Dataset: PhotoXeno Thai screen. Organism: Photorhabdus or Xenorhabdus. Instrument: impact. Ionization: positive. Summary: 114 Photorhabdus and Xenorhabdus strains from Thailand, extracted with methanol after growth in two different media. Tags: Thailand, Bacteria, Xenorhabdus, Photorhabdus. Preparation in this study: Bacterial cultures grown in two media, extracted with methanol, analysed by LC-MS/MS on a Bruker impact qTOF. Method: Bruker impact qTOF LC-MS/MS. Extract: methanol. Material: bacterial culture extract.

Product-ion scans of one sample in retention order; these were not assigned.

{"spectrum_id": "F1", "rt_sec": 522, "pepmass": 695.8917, "peakList": [[695.896, 100], [384.252, 9], [201.124, 9], [267.170, 8], [437.193, 5], [285.180, 4], [356.255, 4], [365.179, 3], [370.233, 3], [691.902, 3], [678.382, 3], [343.198, 3], [214.142, 3], [186.147, 3], [299.198, 3], [419.242, 3], [686.898, 3], [674.389, 2]]}

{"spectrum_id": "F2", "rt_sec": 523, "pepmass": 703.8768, "peakList": [[699.406, 100], [699.906, 96], [563.504, 48], [700.411, 31], [420.245, 23], [384.247, 22], [662.857, 16], [681.871, 16], [640.851, 15], [285.178, 14], [267.167, 13], [684.874, 12], [434.260, 11], [677.381, 10], [171.109, 10], [419.240, 10], [523.652, 10], [561.928, 10]]}

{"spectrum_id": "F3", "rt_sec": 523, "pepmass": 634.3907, "peakList": [[258.145, 100], [370.233, 88], [129.101, 70], [342.239, 62], [253.155, 61], [187.108, 55], [298.176, 42], [116.070, 38], [196.132, 35], [271.166, 31], [371.235, 31], [143.081, 27], [357.212, 27], [483.316, 23], [214.144, 20], [484.325, 16], [254.159, 15], [186.149, 14]]}

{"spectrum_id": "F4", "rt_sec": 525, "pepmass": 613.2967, "peakList": [[129.101, 100], [120.079, 43], [121.084, 41], [232.133, 31], [589.837, 31], [196.129, 30], [173.130, 29], [557.837, 29], [508.256, 28], [132.101, 27], [201.123, 27], [610.354, 27], [149.134, 27], [301.151, 26], [355.232, 26], [489.902, 26], [403.735, 25], [143.077, 24]]}

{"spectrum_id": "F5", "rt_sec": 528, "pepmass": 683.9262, "peakList": [[281.186, 100], [329.182, 86], [398.264, 74], [267.170, 73], [187.108, 69], [201.123, 66], [196.133, 66], [343.199, 51], [299.197, 42], [384.248, 41], [143.080, 35], [298.176, 33], [214.145, 33], [370.269, 24], [253.155, 23], [399.268, 21], [285.182, 21], [282.190, 19]]}

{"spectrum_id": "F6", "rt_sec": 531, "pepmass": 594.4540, "peakList": [[129.102, 100], [243.181, 44], [594.458, 33], [244.184, 9], [101.105, 8], [324.289, 7], [130.105, 6], [115.086, 5]]}

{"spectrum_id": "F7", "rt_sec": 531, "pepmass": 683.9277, "peakList": [[267.170, 100], [343.198, 86], [201.123, 77], [384.249, 75], [285.181, 46], [196.133, 33], [497.332, 29], [356.254, 24], [385.253, 19], [442.266, 19], [344.200, 18], [143.118, 18], [268.173, 15], [298.176, 15], [215.139, 14], [272.161, 14], [214.145, 13], [143.081, 11]]}

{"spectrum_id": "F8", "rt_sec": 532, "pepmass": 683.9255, "peakList": [[384.249, 100], [343.198, 69], [267.170, 56], [497.333, 54], [201.123, 48], [285.181, 37], [356.255, 25], [610.416, 20], [385.251, 18], [442.266, 17], [577.365, 16], [498.336, 15], [656.397, 14], [683.932, 12], [344.201, 11], [196.134, 11], [143.117, 10], [214.143, 10]]}

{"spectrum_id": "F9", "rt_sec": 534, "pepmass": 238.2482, "peakList": [[95.085, 100], [109.100, 71], [134.985, 39], [95.051, 28], [162.975, 27], [192.095, 26], [107.085, 23], [163.119, 23], [100.913, 21], [109.075, 21], [154.066, 21], [192.145, 21], [210.078, 21], [103.055, 20], [173.040, 20], [162.053, 19], [136.019, 19], [151.907, 19]]}

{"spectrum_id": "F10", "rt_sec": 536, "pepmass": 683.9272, "peakList": [[384.249, 100], [343.197, 75], [497.333, 66], [267.169, 50], [201.123, 48], [385.251, 36], [285.181, 31], [356.254, 27], [610.416, 25], [498.336, 18], [344.198, 17], [674.924, 15], [442.265, 15], [577.862, 14], [577.359, 13], [656.395, 13], [196.132, 13], [683.931, 11]]}

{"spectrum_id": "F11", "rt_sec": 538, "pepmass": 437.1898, "peakList": [[437.194, 100], [303.120, 18], [129.101, 3], [422.838, 3], [304.125, 2], [258.143, 2], [116.068, 2], [154.085, 2], [119.086, 2], [107.084, 2], [259.089, 2], [162.974, 2], [175.035, 2], [385.296, 2], [288.116, 2], [323.189, 2], [126.089, 1], [97.098, 1]]}

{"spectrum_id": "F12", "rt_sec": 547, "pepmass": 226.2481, "peakList": [[226.252, 100], [149.023, 52], [126.031, 25], [170.012, 12], [181.097, 12], [105.033, 11], [121.025, 11], [105.072, 10], [111.008, 10], [115.056, 10], [97.097, 9], [158.921, 9], [182.099, 9], [202.073, 9], [119.080, 8], [119.000, 8], [124.081, 8], [181.128, 8]]}

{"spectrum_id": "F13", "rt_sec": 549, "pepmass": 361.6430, "peakList": [[326.128, 100], [120.079, 61], [358.292, 55], [303.127, 51], [296.133, 49], [129.100, 48], [220.088, 39], [252.102, 38], [205.105, 37], [257.193, 26], [109.104, 25], [221.089, 25], [344.930, 23], [314.115, 22], [340.654, 22], [321.166, 22], [347.651, 21], [356.273, 21]]}

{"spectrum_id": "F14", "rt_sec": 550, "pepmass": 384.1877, "peakList": [[326.129, 100], [136.974, 93], [362.149, 52], [275.070, 46], [327.130, 36], [304.118, 26], [303.125, 25], [120.079, 21], [176.109, 21], [214.987, 21], [174.093, 20], [240.067, 20], [312.132, 18], [214.051, 18], [122.030, 18], [291.087, 17], [365.280, 17], [191.981, 15]]}

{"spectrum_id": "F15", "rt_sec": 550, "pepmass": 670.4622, "peakList": [[119.084, 100], [256.262, 80], [238.250, 61], [437.195, 50], [267.171, 33], [257.099, 28], [273.156, 28], [120.087, 27], [438.191, 27], [175.038, 26], [129.103, 26], [95.083, 25], [247.145, 25], [384.199, 22], [474.169, 22], [609.197, 22], [533.907, 21], [301.154, 21]]}

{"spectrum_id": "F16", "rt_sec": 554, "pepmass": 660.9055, "peakList": [[253.154, 100], [370.234, 67], [271.165, 55], [329.182, 38], [182.117, 37], [187.107, 34], [172.132, 25], [342.236, 23], [143.118, 19], [129.102, 18], [371.236, 17], [143.081, 15], [483.319, 15], [254.156, 13], [298.177, 11], [171.113, 10], [214.142, 9], [343.243, 9]]}

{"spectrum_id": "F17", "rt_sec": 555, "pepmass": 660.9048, "peakList": [[370.233, 100], [253.154, 61], [483.317, 41], [342.238, 38], [271.165, 35], [371.236, 21], [214.144, 21], [329.182, 18], [129.101, 16], [561.353, 16], [660.912, 15], [554.340, 14], [254.159, 12], [484.322, 12], [186.148, 11], [200.127, 11], [187.108, 11], [561.852, 10]]}

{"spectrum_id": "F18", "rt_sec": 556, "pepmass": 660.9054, "peakList": [[370.234, 100], [253.155, 47], [483.317, 40], [342.238, 37], [271.166, 27], [214.144, 24], [129.102, 21], [329.181, 20], [554.343, 19], [371.236, 18], [660.911, 15], [554.844, 14], [254.157, 13], [484.319, 12], [186.149, 12], [343.241, 10], [428.251, 10], [561.350, 9]]}

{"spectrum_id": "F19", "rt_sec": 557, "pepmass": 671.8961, "peakList": [[671.899, 100], [370.234, 54], [253.155, 32], [565.333, 29], [214.143, 26], [342.238, 25], [271.164, 22], [483.318, 18], [129.102, 18], [186.148, 17], [536.824, 16], [565.832, 15], [662.894, 13], [196.133, 11], [371.235, 10], [487.288, 10], [484.321, 9], [572.844, 9]]}

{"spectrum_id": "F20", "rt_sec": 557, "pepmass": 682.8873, "peakList": [[682.893, 100], [679.883, 49], [680.387, 31], [680.890, 19], [120.080, 13], [301.155, 8], [384.194, 5], [331.661, 4], [237.123, 4], [202.087, 4], [267.150, 4], [253.152, 4], [295.145, 3], [662.316, 3], [196.135, 3], [658.368, 3], [651.871, 2], [661.384, 2]]}

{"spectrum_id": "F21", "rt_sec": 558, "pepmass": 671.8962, "peakList": [[671.899, 100], [370.234, 68], [565.336, 38], [253.154, 30], [129.101, 28], [214.144, 27], [342.238, 24], [483.319, 23], [565.838, 20], [271.165, 16], [186.150, 14], [487.289, 14], [663.401, 13], [196.133, 11], [371.235, 11], [484.322, 11], [536.822, 10], [537.322, 10]]}

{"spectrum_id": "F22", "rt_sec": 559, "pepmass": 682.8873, "peakList": [[682.892, 100], [679.883, 59], [680.386, 40], [680.885, 16], [301.156, 7], [384.190, 4], [483.258, 3], [270.278, 3], [267.149, 3], [649.364, 2]]}

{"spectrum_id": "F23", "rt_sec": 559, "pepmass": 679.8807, "peakList": [[679.884, 100], [253.152, 11], [267.148, 7], [120.080, 7], [95.084, 7], [648.868, 7], [273.161, 6], [301.154, 6], [267.171, 5], [657.869, 5], [384.248, 5], [658.372, 5], [129.103, 5], [196.132, 5], [237.122, 5], [649.367, 5], [331.663, 5], [483.313, 4]]}

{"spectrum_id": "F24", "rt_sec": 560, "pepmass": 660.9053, "peakList": [[370.234, 100], [253.154, 60], [342.239, 48], [483.319, 46], [129.101, 30], [214.143, 29], [371.235, 25], [554.341, 23], [271.165, 23], [329.183, 21], [484.320, 19], [660.911, 18], [186.148, 16], [554.846, 14], [196.133, 12], [525.832, 10], [651.903, 9], [428.249, 9]]}

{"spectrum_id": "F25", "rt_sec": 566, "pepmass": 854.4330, "peakList": [[437.193, 100], [854.437, 54], [438.197, 27], [439.200, 6], [741.357, 4]]}

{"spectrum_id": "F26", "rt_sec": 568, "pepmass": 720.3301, "peakList": [[720.334, 100], [437.193, 43], [635.286, 14], [438.198, 10], [488.217, 8], [636.288, 6], [502.230, 6], [649.297, 3], [439.199, 3], [341.143, 3], [441.297, 3], [650.301, 3], [442.207, 2], [605.271, 2], [634.294, 2], [306.204, 2], [683.390, 2], [435.710, 2]]}

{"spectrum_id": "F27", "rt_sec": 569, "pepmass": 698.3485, "peakList": [[120.080, 100], [301.154, 84], [295.144, 52], [267.149, 51], [251.139, 50], [398.207, 43], [437.194, 42], [202.086, 33], [273.160, 31], [315.170, 29], [237.122, 27], [384.191, 21], [448.225, 15], [462.238, 15], [121.083, 13], [296.146, 12], [316.172, 12], [438.200, 11]]}

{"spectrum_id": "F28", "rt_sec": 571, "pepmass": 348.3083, "peakList": [[289.264, 100], [348.310, 21], [290.268, 19], [136.974, 9]]}

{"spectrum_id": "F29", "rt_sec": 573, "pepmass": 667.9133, "peakList": [[384.249, 100], [267.170, 93], [285.182, 48], [497.333, 34], [356.256, 30], [196.134, 26], [214.143, 23], [329.181, 22], [561.351, 21], [561.851, 19], [143.117, 18], [667.920, 16], [385.254, 15], [187.109, 15], [268.173, 14], [171.113, 11], [186.149, 10], [498.338, 10]]}

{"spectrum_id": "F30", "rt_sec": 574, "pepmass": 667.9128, "peakList": [[267.170, 100], [384.249, 92], [285.181, 56], [497.333, 38], [356.253, 30], [561.349, 25], [196.133, 24], [143.117, 23], [385.254, 21], [214.144, 20], [268.174, 19], [329.182, 18], [561.852, 15], [498.335, 14], [186.148, 13], [667.919, 11], [286.184, 10], [525.834, 10]]}
